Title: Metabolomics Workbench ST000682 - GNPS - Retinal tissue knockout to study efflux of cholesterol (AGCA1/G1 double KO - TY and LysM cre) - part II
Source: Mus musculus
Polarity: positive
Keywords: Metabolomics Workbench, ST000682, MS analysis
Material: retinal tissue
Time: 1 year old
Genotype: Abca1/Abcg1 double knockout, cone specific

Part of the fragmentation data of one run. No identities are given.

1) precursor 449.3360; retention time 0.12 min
59.0629 (45), 268.9873 (6), 301.1382 (6), 353.2788 (7), 355.2314 (6), 371.1194 (6), 371.2033 (100), 371.2521 (29), 371.3246 (24), 449.3327 (55)

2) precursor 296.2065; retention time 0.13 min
121.0221 (4), 149.0151 (100), 205.0752 (11), 279.1480 (12)

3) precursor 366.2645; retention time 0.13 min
88.1128 (100), 149.0230 (70), 205.0852 (11), 279.0891 (3), 279.1591 (12)

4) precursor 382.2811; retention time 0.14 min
59.0515 (13), 115.0733 (10), 149.0223 (100), 173.1168 (14), 205.0840 (20), 231.1616 (11), 279.0936 (21), 279.1602 (39), 366.2696 (78), 382.2831 (27)

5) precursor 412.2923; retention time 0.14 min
59.0550 (37), 149.0216 (45), 175.1317 (45), 205.0867 (33), 279.1606 (34), 366.2603 (91), 382.2485 (75), 382.2858 (65), 395.2658 (100), 412.2926 (92)

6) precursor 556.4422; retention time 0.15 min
133.0842 (20), 175.1341 (19), 279.1788 (18), 366.2644 (35), 371.2308 (35), 382.2826 (29), 395.2648 (68), 412.2909 (91), 412.3893 (16), 556.4359 (100)

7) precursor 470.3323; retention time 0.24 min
59.0490 (11), 87.0400 (7), 113.0558 (6), 175.1228 (17), 203.1184 (11), 233.1632 (13), 247.1194 (15), 425.2912 (7), 453.2065 (18), 453.2801 (100)

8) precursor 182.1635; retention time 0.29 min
56.9649 (40), 98.9713 (69), 123.0856 (90), 139.1122 (43), 139.9967 (39), 140.0746 (70), 140.9969 (80), 159.0062 (100), 164.1092 (51), 177.0172 (44)

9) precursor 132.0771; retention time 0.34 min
58.0656 (14), 58.0685 (2), 74.0586 (4), 86.0578 (6), 86.0918 (27), 86.0985 (6), 87.0522 (7), 90.0516 (100), 114.1212 (3)

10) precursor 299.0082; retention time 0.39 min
116.8917 (22), 129.0565 (37), 130.9359 (12), 135.0808 (49), 165.0793 (39), 187.0122 (14), 201.9350 (46), 212.8712 (32), 212.9715 (71), 299.0075 (100)

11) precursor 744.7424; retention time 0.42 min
218.9457 (37), 234.9175 (52), 316.9210 (100), 332.8963 (36), 398.9215 (23), 414.8973 (29), 496.9033 (61), 512.8792 (29), 594.8782 (77), 692.8538 (47)

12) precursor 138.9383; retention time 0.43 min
94.9307 (8), 138.9375 (100)

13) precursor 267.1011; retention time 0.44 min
137.0949 (10), 138.9447 (7), 139.1264 (7), 168.9552 (10), 177.1317 (7), 195.1351 (23), 213.1420 (9), 230.1165 (49), 230.1773 (7), 267.0999 (100)

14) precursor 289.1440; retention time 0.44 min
138.9375 (4), 195.1421 (12), 213.1445 (4), 230.1155 (58), 231.1667 (4), 267.0648 (6), 267.1006 (82), 267.1356 (16), 272.1740 (4), 289.1400 (100)

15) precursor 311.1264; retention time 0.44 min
114.8935 (36), 136.9415 (18), 212.8401 (19), 212.9705 (32), 267.1012 (28), 289.1425 (63), 295.0164 (100), 295.0978 (23), 295.1325 (22), 311.1264 (99)

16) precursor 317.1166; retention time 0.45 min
136.9403 (81), 212.9731 (3), 218.9426 (44), 234.9179 (16), 267.1002 (3), 289.1417 (6), 295.0130 (11), 295.1246 (3), 311.1246 (19), 317.1165 (100)

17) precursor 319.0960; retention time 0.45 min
136.9405 (13), 138.9376 (17), 218.9434 (20), 220.9428 (6), 234.9182 (8), 295.0127 (3), 311.1275 (4), 316.9213 (8), 317.1164 (50), 319.0969 (100)

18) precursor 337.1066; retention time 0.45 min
138.9381 (10), 218.9428 (7), 234.9165 (4), 236.9155 (5), 316.9230 (6), 317.1165 (28), 319.0946 (100), 327.1213 (39), 327.1544 (12), 337.1063 (64)

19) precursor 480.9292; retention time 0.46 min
136.9392 (35), 176.8750 (33), 218.9429 (23), 234.9171 (22), 316.9202 (20), 317.1142 (29), 318.9194 (34), 319.0964 (100), 327.1220 (30), 337.1070 (50)

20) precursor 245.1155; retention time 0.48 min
133.0943 (3), 136.9389 (100), 145.1033 (4), 149.1367 (3), 157.1042 (3), 177.0430 (6), 181.1010 (3), 218.9394 (18), 219.1792 (6), 245.1127 (38)

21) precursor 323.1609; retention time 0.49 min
157.0482 (4), 203.0895 (2), 245.1159 (3), 277.0828 (100), 323.1634 (10)

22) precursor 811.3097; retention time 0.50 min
425.1365 (100), 453.1687 (48), 811.3116 (11)

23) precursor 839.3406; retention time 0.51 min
425.1364 (62), 453.1674 (100), 811.3099 (2), 839.3420 (21)

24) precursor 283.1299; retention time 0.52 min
119.0508 (25), 133.0632 (31), 135.0796 (38), 149.0214 (28), 163.0739 (100), 241.1790 (41), 265.1200 (34), 265.1389 (40), 265.1776 (53), 283.1273 (81)

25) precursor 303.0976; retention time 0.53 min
135.0799 (40), 163.0748 (82), 239.1259 (47), 241.1822 (37), 248.0857 (37), 265.1389 (80), 265.1804 (37), 283.1313 (100), 283.1996 (40), 303.0943 (87)

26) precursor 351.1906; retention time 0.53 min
175.1245 (8), 176.1233 (5), 280.1837 (6), 281.1801 (8), 281.1956 (4), 324.2452 (62), 325.1428 (15), 325.1765 (6), 325.2486 (100), 351.1869 (8)

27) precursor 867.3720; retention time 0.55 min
451.7311 (6), 453.1678 (100), 454.0589 (19), 454.2530 (6), 454.3960 (27), 454.7223 (33), 454.8832 (17), 455.0649 (11), 867.3750 (37)

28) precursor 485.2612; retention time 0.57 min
71.0625 (15), 120.0894 (6), 135.0802 (15), 136.0848 (8), 229.0000 (8), 415.2099 (16), 418.2225 (100), 435.1714 (14), 435.2395 (15), 485.2611 (12)

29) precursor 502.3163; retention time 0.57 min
88.1134 (57), 415.2112 (3), 418.2212 (13), 435.1690 (2), 435.2490 (3), 485.2612 (4), 502.3168 (100)

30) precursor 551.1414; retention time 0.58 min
453.1682 (100), 502.3145 (42), 516.3303 (44), 551.1416 (9)

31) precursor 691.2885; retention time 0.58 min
437.1936 (3), 453.1672 (100), 502.3159 (12), 516.3348 (14), 551.1441 (7), 551.2338 (2), 551.3206 (11)

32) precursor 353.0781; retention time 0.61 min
133.0648 (81), 149.0224 (100), 150.0248 (11), 205.0858 (20), 277.2174 (9), 279.1200 (12), 279.1573 (19), 297.1365 (29), 297.2329 (10), 353.0773 (91)

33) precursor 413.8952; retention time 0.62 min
119.0868 (30), 133.0658 (13), 149.0256 (32), 150.0275 (8), 279.1537 (12), 297.1288 (10), 297.1474 (11), 297.2173 (11), 353.0814 (76), 397.1974 (100)

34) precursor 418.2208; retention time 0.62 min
119.0857 (100), 120.0893 (99), 121.0915 (35), 122.0959 (8), 135.0796 (12), 136.0828 (7), 279.1521 (9), 353.0791 (33), 397.2028 (50), 418.2217 (53)

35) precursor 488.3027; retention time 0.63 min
74.0975 (14), 437.1890 (9), 473.2635 (100), 475.2739 (43), 488.2967 (27)

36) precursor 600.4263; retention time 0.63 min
169.1944 (3), 186.2210 (45), 415.2072 (3), 416.2220 (2), 437.1959 (6), 473.2633 (83), 475.1503 (3), 475.2757 (44), 488.3010 (33), 600.4250 (100)

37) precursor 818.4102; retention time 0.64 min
119.0857 (12), 186.2213 (13), 387.1889 (27), 404.2126 (13), 415.2115 (100), 432.2377 (61), 473.2646 (32), 475.2787 (12), 488.3004 (12), 600.4258 (60)

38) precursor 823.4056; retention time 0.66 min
409.1707 (4), 437.1935 (100), 453.1684 (77), 767.2780 (2)

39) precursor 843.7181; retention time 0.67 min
409.1746 (5), 437.1942 (100), 453.1694 (22), 823.3809 (34)

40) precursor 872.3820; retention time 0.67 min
437.1929 (100), 453.1668 (29), 454.1735 (12), 455.1700 (32), 456.1664 (62), 457.1699 (55), 458.1742 (22), 823.3831 (42), 843.5175 (6), 872.3774 (30)

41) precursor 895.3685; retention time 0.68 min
437.1938 (72), 453.1673 (64), 454.1725 (18), 455.1697 (69), 456.1711 (100), 457.1733 (92), 458.1745 (40), 481.1624 (64), 823.3751 (39), 872.3817 (57)

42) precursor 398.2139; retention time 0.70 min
119.0861 (11), 120.0889 (7), 175.0155 (38), 227.0470 (3), 231.0755 (5), 275.0692 (11), 281.1418 (2), 331.1307 (100), 370.1823 (2), 387.1941 (99)

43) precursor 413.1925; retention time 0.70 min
119.0861 (9), 133.0649 (28), 175.0164 (15), 275.0707 (10), 279.1240 (6), 314.1180 (7), 331.1320 (87), 387.1942 (100), 398.2066 (40), 413.1981 (22)

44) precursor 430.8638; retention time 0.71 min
119.0859 (15), 133.0651 (92), 279.1225 (19), 297.1345 (25), 331.1329 (88), 387.1938 (100), 398.2039 (37), 413.1931 (31), 413.2903 (12), 413.3308 (12)

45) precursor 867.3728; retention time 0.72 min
451.7309 (5), 453.1674 (100), 454.0588 (9), 454.2518 (5), 454.3951 (16), 454.7223 (16), 454.8832 (13), 455.0647 (7), 867.3726 (41)

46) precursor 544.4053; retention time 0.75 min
129.1037 (4), 251.0601 (4), 337.0987 (5), 379.1101 (9), 416.2178 (24), 453.1595 (21), 471.1706 (16), 513.1801 (100), 527.3775 (6), 544.4091 (25)

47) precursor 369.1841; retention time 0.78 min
83.0486 (15), 133.0672 (7), 175.0151 (10), 242.2473 (23), 257.0601 (15), 277.1038 (8), 286.2750 (9), 313.1222 (81), 334.2945 (100), 369.1835 (60)

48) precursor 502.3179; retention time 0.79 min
88.1131 (61), 331.1302 (3), 387.1956 (4), 429.2195 (3), 455.1697 (100), 455.2633 (3), 483.3531 (3), 500.3818 (6), 502.3128 (52)

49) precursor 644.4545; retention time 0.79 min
230.2480 (100), 455.1700 (44), 500.3820 (3), 502.3145 (35), 644.4556 (23)

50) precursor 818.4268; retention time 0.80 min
230.2478 (100), 331.1312 (8), 387.1930 (92), 404.2195 (33), 415.2111 (44), 432.2359 (18), 455.1678 (31), 502.3145 (25), 644.4516 (30), 818.4160 (22)

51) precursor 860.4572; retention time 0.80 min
230.2475 (20), 387.1938 (100), 404.2205 (23), 415.2120 (50), 429.2239 (45), 432.2381 (14), 446.2542 (25), 455.1714 (14), 644.4553 (17), 818.4246 (22)

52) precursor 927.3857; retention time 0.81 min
387.1933 (20), 415.2126 (14), 429.2271 (28), 446.2546 (16), 453.1617 (16), 513.1793 (100), 818.4252 (8), 860.4510 (9), 867.3621 (52), 927.3832 (63)

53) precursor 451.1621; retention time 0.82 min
133.1008 (2), 149.0964 (3), 303.1176 (2), 331.1295 (4), 387.1910 (2), 395.1000 (4), 429.2274 (27), 437.1943 (100), 446.2544 (8), 451.1601 (19)

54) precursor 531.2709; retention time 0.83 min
453.1677 (100), 453.3397 (3), 467.1856 (14), 470.1801 (2), 470.2870 (2), 470.3288 (2), 470.3760 (7)

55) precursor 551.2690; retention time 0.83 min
59.0626 (6), 453.1665 (100), 467.1829 (17), 470.1880 (3), 470.3748 (6), 489.1200 (6), 491.1227 (4), 531.1675 (42), 531.3159 (3), 551.2639 (30)

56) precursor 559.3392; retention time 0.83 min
59.0633 (6), 453.1684 (100), 467.1840 (14), 470.1861 (5), 470.3774 (6), 491.1191 (8), 531.1677 (43), 551.1292 (7), 551.2665 (52), 559.3375 (28)

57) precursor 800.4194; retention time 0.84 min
119.0858 (22), 369.1812 (55), 386.2100 (36), 415.2104 (100), 432.2396 (29), 453.1669 (82), 467.1871 (12), 531.1662 (41), 551.2621 (55), 559.3387 (38)

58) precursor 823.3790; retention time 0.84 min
369.1804 (37), 386.2074 (18), 409.1720 (26), 415.2084 (60), 432.2369 (14), 437.1913 (100), 453.1655 (38), 531.1667 (12), 551.2614 (19), 823.3772 (66)

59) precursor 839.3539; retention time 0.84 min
369.1833 (11), 409.1754 (21), 415.2113 (19), 425.1470 (37), 437.1928 (100), 453.1666 (81), 454.1712 (8), 455.1697 (15), 823.3816 (45), 839.3529 (17)

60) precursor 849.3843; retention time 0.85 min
415.2102 (15), 416.2155 (23), 417.2189 (20), 418.2207 (10), 425.1496 (13), 435.1613 (100), 437.1934 (45), 453.1670 (36), 823.3820 (11), 849.3784 (33)

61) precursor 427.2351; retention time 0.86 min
59.0635 (20), 119.0866 (13), 133.0645 (4), 135.0813 (11), 207.1039 (4), 230.2496 (8), 263.1286 (32), 397.2027 (100), 414.2290 (32), 427.2346 (24)

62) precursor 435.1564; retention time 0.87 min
119.0867 (8), 120.0896 (6), 135.0817 (4), 136.0840 (3), 263.1284 (15), 397.2023 (46), 414.2276 (18), 418.2229 (13), 427.2370 (18), 435.1603 (100)

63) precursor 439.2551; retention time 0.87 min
119.0867 (12), 261.1136 (3), 263.1275 (7), 397.2017 (28), 414.2290 (10), 418.2228 (12), 427.1476 (2), 427.2353 (11), 435.1600 (100), 439.2561 (2)

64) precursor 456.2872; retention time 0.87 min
59.0636 (16), 88.1131 (13), 156.1417 (3), 263.1288 (4), 397.2008 (20), 414.2315 (8), 418.2236 (9), 427.2379 (10), 435.1596 (74), 439.2010 (100)

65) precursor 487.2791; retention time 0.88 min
59.0627 (36), 135.0803 (22), 397.2043 (23), 415.2120 (69), 435.1605 (81), 439.2009 (95), 456.1719 (96), 456.2660 (72), 460.2712 (100), 487.2833 (92)

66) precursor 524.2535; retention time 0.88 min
331.1319 (10), 377.0952 (4), 387.1933 (7), 395.1036 (16), 433.1513 (7), 437.1960 (11), 451.1667 (100), 493.2159 (5), 507.2284 (6), 524.2598 (13)

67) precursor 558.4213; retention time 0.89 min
331.1326 (13), 377.0920 (7), 387.1930 (8), 395.1007 (25), 433.1550 (9), 437.1933 (6), 451.1670 (100), 507.2305 (5), 524.2629 (13), 558.4179 (21)

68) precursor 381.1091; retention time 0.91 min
163.0745 (28), 343.1544 (15), 360.1801 (3), 365.1375 (100), 381.1115 (38)

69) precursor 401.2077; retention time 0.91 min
59.0626 (51), 133.0659 (3), 163.0747 (14), 188.1133 (3), 343.1533 (12), 360.1763 (3), 365.1346 (100), 381.1125 (62), 381.2274 (3), 401.2069 (16)

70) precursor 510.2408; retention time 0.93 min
331.1285 (3), 395.1033 (6), 434.2604 (3), 435.1591 (4), 451.1636 (14), 461.2336 (2), 478.3209 (100), 493.2113 (17), 495.2139 (58), 510.2473 (3)

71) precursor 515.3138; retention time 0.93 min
59.0631 (25), 331.1284 (3), 395.1025 (6), 434.2604 (2), 451.1653 (14), 478.3222 (46), 493.2120 (14), 495.2141 (30), 510.2550 (2), 515.3120 (100)

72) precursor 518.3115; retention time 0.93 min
119.0862 (8), 415.2131 (10), 451.1664 (8), 478.3219 (26), 493.2083 (7), 495.2149 (15), 501.2836 (4), 515.1983 (5), 515.3124 (100), 518.3149 (5)

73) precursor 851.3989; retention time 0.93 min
415.2131 (6), 437.1932 (100), 451.1638 (3), 453.1671 (4), 478.3205 (10), 493.2110 (3), 495.2166 (6), 501.2900 (2), 515.3108 (35), 851.3968 (24)

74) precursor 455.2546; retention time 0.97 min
59.0632 (32), 299.2572 (1), 425.1585 (4), 425.2365 (1), 426.3153 (1), 443.1176 (4), 443.2547 (22), 443.3317 (2), 455.2544 (100)

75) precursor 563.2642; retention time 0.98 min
59.0621 (6), 443.2556 (8), 455.1660 (51), 455.2551 (100), 563.2700 (26)

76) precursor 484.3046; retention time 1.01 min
88.1123 (29), 133.0858 (5), 274.2739 (17), 327.2012 (10), 350.0986 (5), 406.1660 (6), 423.1557 (100), 423.3157 (3), 467.3579 (16), 484.3058 (54)

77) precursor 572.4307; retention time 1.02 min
133.0865 (8), 177.1120 (5), 327.2032 (9), 415.2529 (12), 423.1579 (21), 467.3561 (14), 484.3085 (43), 484.3858 (31), 555.4147 (12), 572.4345 (100)

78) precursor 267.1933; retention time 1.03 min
98.9840 (100), 133.0650 (11), 155.0480 (53), 173.1004 (5), 211.1107 (29), 245.1885 (8), 245.2227 (7), 262.9858 (7), 263.1251 (21), 263.1918 (13)

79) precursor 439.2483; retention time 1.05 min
119.0860 (55), 133.0645 (10), 261.1127 (22), 284.1147 (5), 299.2586 (12), 335.1259 (100), 340.1797 (6), 357.2029 (6), 357.3013 (4), 439.2510 (23)

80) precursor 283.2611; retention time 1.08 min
114.9580 (7), 127.0724 (6), 128.0640 (6), 129.0719 (12), 135.0832 (6), 139.1105 (6), 179.1093 (19), 235.1700 (100), 247.2477 (8), 265.2256 (7)

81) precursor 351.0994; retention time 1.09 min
149.0231 (8), 205.0851 (5), 256.2637 (26), 300.2851 (2), 313.1445 (9), 318.3009 (100), 351.0992 (30)

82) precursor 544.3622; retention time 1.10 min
88.1122 (4), 184.0726 (32), 434.2569 (5), 435.2621 (5), 478.3210 (59), 479.2397 (2), 479.3254 (100), 495.2122 (11), 495.3301 (5)

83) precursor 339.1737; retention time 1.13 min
59.0639 (11), 133.0633 (15), 187.1134 (11), 227.0484 (13), 300.2605 (20), 301.1396 (100), 317.1152 (34), 321.2372 (61), 337.1788 (18), 337.2245 (66)

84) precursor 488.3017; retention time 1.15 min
119.0859 (35), 135.0803 (12), 156.1383 (32), 313.1219 (21), 369.2011 (14), 386.2088 (15), 415.2195 (26), 427.2325 (28), 456.2859 (100), 471.3215 (13)

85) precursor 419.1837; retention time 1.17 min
135.0795 (7), 136.0828 (5), 207.1010 (18), 208.1030 (11), 263.1292 (18), 264.1308 (11), 397.2006 (62), 398.2001 (100), 398.3313 (12), 419.1830 (62)

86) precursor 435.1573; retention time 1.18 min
207.1016 (12), 208.1085 (7), 263.1271 (14), 264.1337 (8), 397.2047 (56), 398.2067 (60), 398.3276 (9), 419.1825 (98), 419.3116 (4), 435.1561 (100)

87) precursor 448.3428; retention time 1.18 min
85.0283 (3), 397.2015 (9), 398.2021 (9), 398.3264 (2), 419.1831 (15), 423.3311 (4), 435.1576 (19), 440.2808 (2), 440.3585 (9), 448.3447 (100)

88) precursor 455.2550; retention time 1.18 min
59.0622 (24), 119.0863 (3), 397.2010 (5), 398.2102 (7), 419.1870 (10), 435.1587 (13), 440.3365 (3), 440.3617 (3), 448.3423 (100), 455.2552 (16)

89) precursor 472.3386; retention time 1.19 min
119.0849 (21), 263.1266 (4), 397.1977 (6), 419.1884 (11), 435.1596 (11), 440.3529 (4), 448.3416 (100), 455.1687 (15), 455.2473 (48), 472.3426 (39)

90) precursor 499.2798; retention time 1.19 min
59.0622 (8), 397.2008 (6), 398.2056 (6), 419.1902 (9), 435.1591 (11), 440.3629 (6), 448.3436 (100), 455.1694 (16), 455.2479 (59), 472.3433 (73)

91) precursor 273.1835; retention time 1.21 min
143.0961 (5), 149.0236 (100), 212.2370 (50), 213.2438 (16), 225.1270 (6), 225.1394 (6), 255.1716 (15), 255.2057 (5), 255.2322 (20), 256.2312 (9)

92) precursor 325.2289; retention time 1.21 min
149.0218 (11), 151.0946 (9), 176.1071 (52), 212.2371 (13), 255.1756 (9), 272.2606 (19), 273.1798 (36), 291.2530 (21), 308.2407 (6), 325.2247 (100)

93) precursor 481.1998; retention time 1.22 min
176.1057 (9), 199.0709 (22), 272.2646 (5), 273.1810 (5), 299.1628 (34), 325.2290 (42), 399.2061 (8), 399.2497 (100), 399.3218 (6), 481.2009 (43)

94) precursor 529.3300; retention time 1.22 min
59.0630 (23), 184.0741 (85), 199.0749 (9), 299.1620 (18), 325.2309 (19), 399.2526 (71), 481.2004 (51), 503.2304 (14), 520.3399 (100), 529.3290 (61)

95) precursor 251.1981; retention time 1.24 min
59.0529 (17), 117.0927 (9), 121.0256 (9), 121.1000 (7), 128.9555 (6), 133.0654 (100), 149.0228 (16), 191.1814 (17), 249.1064 (26), 251.1984 (34)

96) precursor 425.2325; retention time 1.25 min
133.0648 (100), 135.0808 (15), 249.1594 (14), 279.1722 (28), 314.2128 (24), 335.1133 (14), 335.1273 (33), 335.2201 (20), 335.2739 (17), 425.2275 (23)

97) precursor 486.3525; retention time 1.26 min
88.1131 (10), 243.0184 (9), 291.1700 (5), 335.1292 (11), 353.1949 (4), 425.2404 (10), 425.3540 (10), 449.1897 (28), 449.2918 (5), 449.3461 (100)

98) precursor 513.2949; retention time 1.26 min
59.0625 (23), 243.0213 (13), 291.1632 (6), 335.1288 (15), 425.3524 (11), 449.1898 (20), 449.3499 (100), 486.2570 (10), 486.3522 (11), 513.2917 (28)

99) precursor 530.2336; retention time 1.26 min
59.0642 (3), 88.1123 (4), 335.1313 (3), 389.2736 (7), 449.1830 (9), 449.3463 (31), 486.3734 (4), 513.2988 (16), 513.3686 (3), 530.2350 (100)

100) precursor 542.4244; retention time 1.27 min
371.2234 (5), 389.2747 (5), 449.1852 (6), 449.3455 (14), 513.2996 (9), 525.1792 (4), 525.3976 (4), 530.2348 (100), 530.3397 (7), 542.4258 (17)

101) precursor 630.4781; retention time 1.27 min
184.0729 (38), 459.2794 (3), 530.2325 (12), 542.4280 (5), 544.3423 (15), 550.3341 (7), 568.3423 (100), 630.4730 (20)

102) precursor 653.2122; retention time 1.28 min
184.0736 (17), 459.2780 (6), 530.2429 (11), 542.4294 (3), 544.3394 (13), 550.3317 (5), 568.3391 (100), 613.4570 (4), 630.2633 (2), 630.4789 (27)

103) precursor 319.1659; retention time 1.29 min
59.0640 (5), 149.1264 (2), 165.1336 (2), 236.1335 (1), 250.9791 (3), 257.2677 (1), 284.2782 (1), 319.1669 (100)

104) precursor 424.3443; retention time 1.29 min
85.0292 (4), 133.0844 (4), 144.1010 (3), 239.1454 (15), 319.1220 (13), 319.1658 (100), 319.2211 (8), 319.3017 (5), 407.3354 (8), 424.3431 (88)

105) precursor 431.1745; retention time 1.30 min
223.0526 (9), 239.1480 (4), 271.2053 (4), 279.1140 (5), 319.0515 (5), 319.1657 (15), 335.1774 (4), 375.1141 (14), 424.3464 (31), 431.1740 (100)

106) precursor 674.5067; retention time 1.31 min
177.1131 (9), 283.1762 (24), 375.1127 (12), 424.3461 (12), 431.1747 (100), 437.3507 (17), 454.1732 (69), 454.3104 (12), 454.3742 (35), 674.5053 (61)

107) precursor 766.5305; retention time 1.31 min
133.0869 (3), 177.1113 (2), 283.1791 (3), 291.2300 (3), 431.1752 (13), 454.1695 (10), 454.3724 (5), 674.5061 (26), 749.5087 (8), 766.5325 (100)

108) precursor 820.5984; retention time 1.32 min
133.0857 (4), 177.1123 (3), 431.1768 (4), 454.1728 (3), 635.3867 (10), 674.5100 (7), 749.5041 (6), 766.5286 (62), 803.5757 (2), 820.6006 (100)

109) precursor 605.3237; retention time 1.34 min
59.0627 (16), 371.1999 (22), 385.2761 (26), 413.2694 (37), 465.2248 (7), 526.2930 (45), 554.2870 (27), 573.4103 (22), 590.4218 (100), 605.3177 (82)

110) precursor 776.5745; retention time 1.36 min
133.0851 (6), 177.1117 (4), 547.3297 (15), 591.3562 (13), 634.4518 (5), 732.5477 (88), 776.5735 (100)

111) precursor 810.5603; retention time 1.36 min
547.3358 (4), 591.3585 (12), 732.5424 (33), 776.5736 (100), 810.5574 (18)

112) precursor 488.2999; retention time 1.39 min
119.0859 (15), 133.0632 (2), 135.0797 (5), 239.2406 (3), 301.1426 (29), 337.2149 (4), 341.2706 (6), 400.3440 (100), 415.2126 (7), 471.2762 (6)

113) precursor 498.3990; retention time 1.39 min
133.0866 (6), 184.0735 (92), 301.1432 (6), 327.2048 (6), 400.3426 (31), 415.2155 (5), 481.3751 (10), 489.2276 (16), 496.3400 (100), 498.3984 (25)

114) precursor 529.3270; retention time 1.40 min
59.0625 (13), 184.0730 (62), 327.2018 (16), 400.3445 (41), 481.3709 (10), 489.2372 (17), 496.3414 (100), 498.3383 (12), 498.4013 (53), 529.3296 (31)

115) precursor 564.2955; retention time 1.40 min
119.0857 (40), 133.0652 (13), 184.0739 (21), 413.1974 (13), 496.3412 (29), 498.3994 (16), 529.3755 (37), 546.4000 (100), 547.2715 (57), 564.2988 (25)

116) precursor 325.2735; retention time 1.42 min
125.0975 (32), 131.0830 (29), 153.0970 (24), 307.1478 (22), 307.1948 (28), 307.2227 (33), 307.2668 (100), 320.2656 (36), 320.2809 (26), 325.2768 (37)

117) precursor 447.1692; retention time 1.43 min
221.1176 (4), 273.1875 (3), 281.2098 (8), 285.1753 (3), 291.2350 (4), 309.2072 (17), 341.0889 (8), 358.2545 (4), 358.3687 (100), 447.1727 (19)

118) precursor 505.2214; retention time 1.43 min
59.0627 (15), 303.1839 (13), 358.3684 (93), 359.2091 (24), 447.1656 (38), 485.2938 (17), 485.3476 (66), 502.2507 (32), 502.3019 (26), 502.3767 (100)
